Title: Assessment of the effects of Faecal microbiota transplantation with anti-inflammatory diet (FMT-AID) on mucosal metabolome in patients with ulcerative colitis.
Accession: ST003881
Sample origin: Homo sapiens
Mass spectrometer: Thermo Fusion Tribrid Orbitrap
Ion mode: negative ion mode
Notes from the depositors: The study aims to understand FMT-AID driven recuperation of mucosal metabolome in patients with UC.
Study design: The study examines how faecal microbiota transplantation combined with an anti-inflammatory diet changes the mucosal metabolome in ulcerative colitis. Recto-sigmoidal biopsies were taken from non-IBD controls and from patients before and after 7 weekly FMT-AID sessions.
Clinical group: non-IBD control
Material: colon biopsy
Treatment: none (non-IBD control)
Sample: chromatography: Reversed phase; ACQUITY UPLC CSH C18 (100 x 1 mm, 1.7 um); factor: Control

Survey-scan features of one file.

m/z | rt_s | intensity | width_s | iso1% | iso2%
389.042 | 409 | 9.3e4 | 7 | - | -
312.157 | 409 | 7.4e4 | 9 | - | -
280.083 | 409 | 6.8e4 | 26 | - | -
379.013 | 409 | 5.3e4 | 7 | - | -
613.783 | 409 | 2.2e4 | 7 | - | -
643.790 | 409 | 2.0e4 | 9 | - | -
343.079 | 409 | 1.9e4 | 21 | - | -
493.243 | 409 | 1.8e4 | 10 | - | -
369.215 | 411 | 3.2e4 | 12 | - | -
204.981 | 411 | 2.9e4 | 77 | - | -
389.070 | 411 | 2.5e4 | 195 | - | -
325.538 | 411 | 2.2e4 | 118 | - | -
174.926 | 411 | 2.1e4 | 33 | - | -
483.148 | 411 | 2.1e4 | 12 | - | -
240.911 | 411 | 2.0e4 | 157 | - | -
683.448 | 411 | 1.8e4 | 9 | - | -
197.890 | 411 | 1.8e4 | 199 | - | -
191.932 | 411 | 1.7e4 | 108 | - | -
376.152 | 413 | 1.2e5 | 7 | - | -
261.125 | 413 | 6.4e4 | 45 | - | -
326.209 | 413 | 5.4e4 | 14 | - | -
177.903 | 413 | 2.5e4 | 52 | - | -
378.919 | 413 | 1.7e4 | 143 | - | -
159.066 | 415 | 2.0e5 | 9 | - | -
531.280 | 415 | 1.5e5 | 12 | 25 | -
177.957 | 415 | 5.0e4 | 180 | - | -
342.168 | 415 | 3.8e4 | 16 | - | -
435.135 | 415 | 3.1e4 | 24 | - | -
616.333 | 415 | 2.7e4 | 26 | - | -
628.297 | 415 | 2.2e4 | 10 | - | -
473.227 | 415 | 2.0e4 | 10 | - | -
149.024 | 416 | 6.5e4 | 7 | - | -
332.126 | 416 | 5.9e4 | 7 | - | -
243.172 | 416 | 3.4e4 | 12 | - | -
233.103 | 416 | 3.3e4 | 10 | - | -
490.196 | 416 | 2.6e4 | 10 | - | -
213.077 | 416 | 2.4e4 | 10 | - | -
273.071 | 416 | 2.4e4 | 7 | - | -
743.408 | 416 | 2.2e4 | 7 | - | -
381.215 | 416 | 2.0e4 | 12 | - | -
385.247 | 418 | 1.2e5 | 14 | 19 | -
256.081 | 418 | 7.4e4 | 10 | - | -
463.185 | 418 | 4.0e4 | 10 | - | -
543.280 | 418 | 3.1e4 | 12 | - | -
424.117 | 418 | 2.9e4 | 14 | - | -
421.223 | 418 | 2.9e4 | 10 | - | -
592.250 | 418 | 2.3e4 | 7 | - | -
316.152 | 418 | 2.0e4 | 7 | - | -
402.135 | 420 | 3.0e5 | 14 | 16 | -
434.131 | 420 | 1.5e5 | 26 | - | -
288.018 | 420 | 2.5e4 | 9 | - | -
544.264 | 420 | 2.3e4 | 16 | - | -
547.225 | 420 | 1.9e4 | 7 | - | -
545.275 | 420 | 1.8e4 | 7 | - | -
433.210 | 420 | 1.7e4 | 9 | - | -
604.231 | 420 | 1.7e4 | 10 | - | -
344.183 | 422 | 1.3e5 | 12 | 16 | -
575.736 | 422 | 5.7e4 | 7 | 66 | -
561.254 | 422 | 3.5e4 | 7 | - | -
486.258 | 422 | 2.0e4 | 61 | - | -
204.070 | 422 | 1.9e4 | 10 | - | -
447.190 | 422 | 1.7e4 | 12 | - | -
333.113 | 423 | 1.0e5 | 7 | - | -
413.205 | 423 | 6.5e4 | 9 | - | -
327.118 | 423 | 5.6e4 | 7 | - | -
322.126 | 423 | 4.9e4 | 7 | - | -
295.107 | 423 | 3.6e4 | 9 | - | -
229.120 | 423 | 3.0e4 | 12 | - | -
91.005 | 423 | 1.9e4 | 24 | - | -
441.237 | 423 | 1.9e4 | 10 | - | -
197.808 | 425 | 1.3e5 | 7 | - | -
195.811 | 425 | 8.3e4 | 9 | - | -
316.188 | 425 | 8.3e4 | 14 | - | -
661.872 | 425 | 6.8e4 | 9 | 75 | -
433.174 | 425 | 4.1e4 | 10 | - | -
416.151 | 425 | 3.1e4 | 7 | - | -
515.285 | 425 | 3.0e4 | 12 | - | -
500.274 | 425 | 2.6e4 | 21 | - | -
203.093 | 425 | 2.4e4 | 10 | - | -
510.258 | 425 | 2.4e4 | 10 | - | -
707.318 | 425 | 2.0e4 | 7 | - | -
320.162 | 425 | 1.8e4 | 12 | - | -
297.008 | 425 | 1.8e4 | 9 | - | -
215.093 | 425 | 1.7e4 | 71 | - | -
784.496 | 427 | 5.2e4 | 9 | 47 | -
101.941 | 427 | 3.1e4 | 30 | - | -
300.136 | 427 | 2.5e4 | 19 | - | -
657.801 | 427 | 2.3e4 | 9 | - | -
358.199 | 429 | 8.0e4 | 12 | 15 | -
614.354 | 429 | 3.5e4 | 9 | - | -
330.168 | 429 | 3.4e4 | 7 | - | -
265.851 | 429 | 3.4e4 | 45 | - | -
221.843 | 429 | 2.3e4 | 47 | - | -
267.848 | 429 | 2.2e4 | 63 | - | -
315.834 | 429 | 1.9e4 | 103 | - | -
154.015 | 430 | 8.9e4 | 10 | - | -
638.323 | 430 | 8.3e4 | 9 | 55 | -
615.348 | 430 | 7.6e4 | 9 | 34 | -
211.918 | 430 | 5.9e4 | 126 | - | -
119.947 | 430 | 5.6e4 | 115 | - | -
136.863 | 430 | 3.9e4 | 31 | - | -
273.092 | 430 | 3.7e4 | 9 | - | -
754.863 | 430 | 3.2e4 | 7 | - | -
662.159 | 430 | 3.0e4 | 87 | - | -
371.194 | 430 | 2.8e4 | 7 | - | -
217.866 | 430 | 2.7e4 | 42 | - | -
248.887 | 430 | 2.1e4 | 181 | - | -
201.889 | 430 | 1.8e4 | 44 | - | -
605.223 | 430 | 1.7e4 | 17 | - | -
383.193 | 432 | 1.2e5 | 7 | - | -
104.954 | 432 | 6.4e4 | 172 | - | -
544.279 | 432 | 4.0e4 | 14 | 32 | -
363.099 | 432 | 3.6e4 | 14 | - | -
395.060 | 432 | 2.9e4 | 26 | - | -
487.242 | 432 | 2.1e4 | 14 | - | -
326.173 | 432 | 1.9e4 | 14 | - | -
91.005 | 432 | 1.9e4 | 57 | - | -
652.297 | 434 | 2.4e5 | 9 | 27 | -
349.120 | 434 | 1.4e5 | 10 | 16 | -
151.040 | 434 | 6.1e4 | 12 | - | -
602.317 | 434 | 4.7e4 | 9 | - | -
813.924 | 434 | 4.2e4 | 7 | 60 | -
215.869 | 434 | 4.1e4 | 37 | - | -
219.846 | 434 | 4.0e4 | 42 | - | -
606.254 | 434 | 3.3e4 | 9 | - | -
207.837 | 434 | 2.8e4 | 38 | - | -
401.241 | 434 | 2.1e4 | 17 | - | -
259.817 | 434 | 2.1e4 | 30 | - | -
121.944 | 434 | 1.7e4 | 171 | - | -
102.957 | 435 | 1.8e5 | 178 | - | -
378.168 | 435 | 3.2e4 | 9 | - | -
496.242 | 435 | 1.9e4 | 7 | - | -
204.030 | 435 | 1.9e4 | 16 | - | -
373.210 | 437 | 2.2e5 | 10 | 18 | -
597.244 | 437 | 1.2e5 | 7 | - | -
409.187 | 437 | 4.8e4 | 10 | - | -
830.452 | 437 | 3.8e4 | 7 | 115 | -
840.377 | 437 | 3.7e4 | 10 | - | -
411.121 | 437 | 3.1e4 | 12 | - | -
462.151 | 437 | 2.8e4 | 9 | - | -
436.206 | 437 | 2.4e4 | 9 | - | -
430.140 | 437 | 2.3e4 | 7 | - | -
555.280 | 437 | 2.0e4 | 10 | - | -
441.198 | 437 | 1.8e4 | 7 | - | -
171.066 | 439 | 2.9e5 | 7 | - | -
401.205 | 439 | 3.9e4 | 12 | - | -
94.925 | 439 | 2.8e4 | 49 | - | -
501.258 | 439 | 2.6e4 | 16 | - | -
365.115 | 439 | 2.3e4 | 40 | - | -
560.259 | 439 | 2.0e4 | 12 | - | -
864.448 | 439 | 1.9e4 | 7 | 103 | -
392.184 | 439 | 1.7e4 | 7 | - | -
735.381 | 441 | 1.5e5 | 9 | 75 | -
285.171 | 441 | 9.1e4 | 5 | - | -
694.823 | 441 | 5.0e4 | 9 | 71 | -
92.928 | 441 | 4.5e4 | 51 | - | -
415.221 | 441 | 4.4e4 | 17 | - | -
692.854 | 441 | 4.4e4 | 7 | 76 | -
528.230 | 441 | 3.3e4 | 10 | - | -
204.067 | 441 | 2.6e4 | 17 | - | -
504.230 | 441 | 2.6e4 | 9 | - | -
523.238 | 441 | 2.1e4 | 9 | - | -
732.336 | 441 | 1.7e4 | 26 | - | -
498.216 | 441 | 1.7e4 | 7 | - | -
653.317 | 442 | 6.9e4 | 9 | - | -
172.040 | 442 | 3.9e4 | 21 | - | -
517.199 | 442 | 2.6e4 | 7 | - | -
465.200 | 442 | 2.5e4 | 9 | - | -
559.311 | 442 | 2.4e4 | 10 | - | -
630.265 | 442 | 2.1e4 | 16 | - | -
530.248 | 442 | 2.0e4 | 14 | - | -
498.258 | 442 | 2.0e4 | 7 | - | -
356.147 | 442 | 1.8e4 | 14 | - | -
696.359 | 444 | 9.9e4 | 9 | 37 | -
243.135 | 444 | 7.3e4 | 7 | - | -
525.306 | 444 | 5.3e4 | 9 | - | -
786.403 | 444 | 5.3e4 | 7 | - | -
429.236 | 444 | 3.7e4 | 12 | - | -
166.924 | 444 | 2.3e4 | 199 | - | -
520.243 | 444 | 2.3e4 | 7 | - | -
598.323 | 444 | 2.1e4 | 19 | - | -
306.058 | 444 | 1.9e4 | 138 | - | -
542.737 | 446 | 1.9e5 | 7 | 49 | -
357.090 | 446 | 1.2e5 | 93 | 13 | -
502.253 | 446 | 1.1e5 | 5 | - | -
615.301 | 446 | 7.8e4 | 10 | 27 | -
802.903 | 446 | 5.0e4 | 5 | - | -
199.059 | 446 | 5.0e4 | 10 | - | -
746.340 | 446 | 4.5e4 | 10 | 35 | -
550.251 | 446 | 3.8e4 | 10 | - | -
328.225 | 446 | 3.4e4 | 10 | - | -
370.163 | 446 | 1.8e4 | 7 | - | -
427.219 | 448 | 1.6e5 | 7 | - | -
277.156 | 448 | 5.3e4 | 12 | - | -
443.252 | 448 | 2.3e4 | 17 | - | -
731.834 | 448 | 2.2e4 | 46 | - | -
213.994 | 448 | 2.1e4 | 7 | - | -
659.273 | 448 | 1.7e4 | 9 | - | -
225.113 | 449 | 7.7e4 | 7 | - | -
391.200 | 449 | 5.0e4 | 10 | - | -
